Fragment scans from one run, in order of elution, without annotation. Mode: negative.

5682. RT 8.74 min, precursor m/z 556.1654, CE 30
'78.958' '69'; '140.011' '197'; '152.995' '75'; '214.048' '999'

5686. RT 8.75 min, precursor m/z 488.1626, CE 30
'102.055' '134'; '128.034' '171'; '146.045' '999'

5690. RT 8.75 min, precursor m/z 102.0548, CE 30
'80.916' '17'; '81.091' '18'; '102.055' '999'

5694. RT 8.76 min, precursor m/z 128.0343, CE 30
'82.028' '13'; '128.034' '999'

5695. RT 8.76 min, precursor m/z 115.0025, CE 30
'69.289' '20'; '71.013' '999'; '72.561' '21'; '115.002' '114'

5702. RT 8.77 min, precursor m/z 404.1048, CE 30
'61.987' '999'

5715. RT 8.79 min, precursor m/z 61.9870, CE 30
'61.987' '999'

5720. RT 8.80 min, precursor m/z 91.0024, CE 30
'77.815' '999'

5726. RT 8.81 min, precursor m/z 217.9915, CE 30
'61.987' '22'; '71.013' '43'; '72.992' '34'; '96.044' '27'; '115.003' '234'; '133.013' '999'

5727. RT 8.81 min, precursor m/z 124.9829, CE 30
'61.987' '999'

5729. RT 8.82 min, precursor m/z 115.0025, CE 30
'63.416' '39'; '71.013' '999'; '100.585' '36'; '115.003' '144'

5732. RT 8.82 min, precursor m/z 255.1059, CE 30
'61.987' '999'; '124.983' '31'

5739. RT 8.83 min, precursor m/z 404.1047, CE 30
'61.987' '999'

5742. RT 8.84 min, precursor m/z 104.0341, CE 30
'53.964' '33'; '72.008' '513'; '74.023' '999'; '102.076' '32'; '104.034' '370'

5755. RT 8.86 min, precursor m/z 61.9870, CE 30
'61.987' '999'

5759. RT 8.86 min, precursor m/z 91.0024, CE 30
'78.002' '999'

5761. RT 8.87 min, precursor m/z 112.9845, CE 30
'68.994' '999'; '77.999' '521'; '92.939' '483'

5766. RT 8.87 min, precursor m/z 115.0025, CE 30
'71.013' '999'; '87.834' '21'; '115.002' '130'

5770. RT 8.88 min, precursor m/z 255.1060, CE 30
'61.987' '999'; '217.446' '94'

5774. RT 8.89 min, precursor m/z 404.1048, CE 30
'61.987' '999'

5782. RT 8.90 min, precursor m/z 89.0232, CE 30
'52.912' '111'; '56.405' '117'; '62.242' '123'; '67.043' '115'; '67.356' '110'; '68.154' '118'; '87.412' '122'; '89.023' '999'

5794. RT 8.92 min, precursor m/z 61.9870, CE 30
'61.987' '999'

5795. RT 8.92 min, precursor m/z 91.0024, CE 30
'64.312' '913'; '67.351' '937'; '70.599' '983'; '75.202' '999'

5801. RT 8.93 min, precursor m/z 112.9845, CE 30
'51.178' '881'; '68.301' '999'; '89.312' '983'; '98.443' '944'

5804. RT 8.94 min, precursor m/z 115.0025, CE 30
'71.013' '999'; '115.002' '130'

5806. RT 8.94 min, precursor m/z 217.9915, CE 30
'71.013' '37'; '72.992' '35'; '115.003' '201'; '133.013' '999'; '213.151' '32'

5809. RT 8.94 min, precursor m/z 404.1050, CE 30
'61.987' '999'

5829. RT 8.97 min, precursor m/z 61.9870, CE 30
'61.987' '999'

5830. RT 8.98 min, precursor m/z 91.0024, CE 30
'60.343' '999'

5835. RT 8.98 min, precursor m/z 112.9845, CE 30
'52.860' '889'; '94.795' '999'; '106.409' '846'; '109.322' '894'

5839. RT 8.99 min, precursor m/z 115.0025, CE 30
'71.013' '999'; '115.002' '116'

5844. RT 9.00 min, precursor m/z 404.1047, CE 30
'61.987' '999'; '96.959' '50'; '306.076' '40'

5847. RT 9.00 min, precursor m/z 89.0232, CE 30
'63.500' '100'; '63.556' '100'; '67.984' '97'; '89.023' '999'

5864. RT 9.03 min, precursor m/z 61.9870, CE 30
'61.987' '999'

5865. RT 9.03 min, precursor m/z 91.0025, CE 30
'53.063' '999'

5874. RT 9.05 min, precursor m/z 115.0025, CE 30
'66.749' '22'; '71.013' '999'; '115.002' '105'

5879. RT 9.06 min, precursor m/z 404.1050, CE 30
'61.987' '999'; '219.530' '29'

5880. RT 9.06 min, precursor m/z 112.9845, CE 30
'79.432' '165'; '96.008' '999'; '96.776' '161'; '104.707' '172'

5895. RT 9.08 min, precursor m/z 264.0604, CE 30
'96.008' '315'; '128.034' '43'; '145.061' '62'; '150.016' '77'; '167.043' '81'; '171.077' '42'; '193.059' '999'; '216.229' '24'; '264.060' '766'

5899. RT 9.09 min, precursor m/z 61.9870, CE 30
'61.987' '999'

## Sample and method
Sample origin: Arabidopsis thaliana
MS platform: Thermo Q Exactive HF hybrid Orbitrap
Preparation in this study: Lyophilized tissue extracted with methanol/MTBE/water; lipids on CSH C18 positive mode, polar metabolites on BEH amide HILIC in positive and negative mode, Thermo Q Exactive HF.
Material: plant tissue
Method: HILIC amide, negative mode
Title: Arabidopsis Nit1 knockout metabolomics
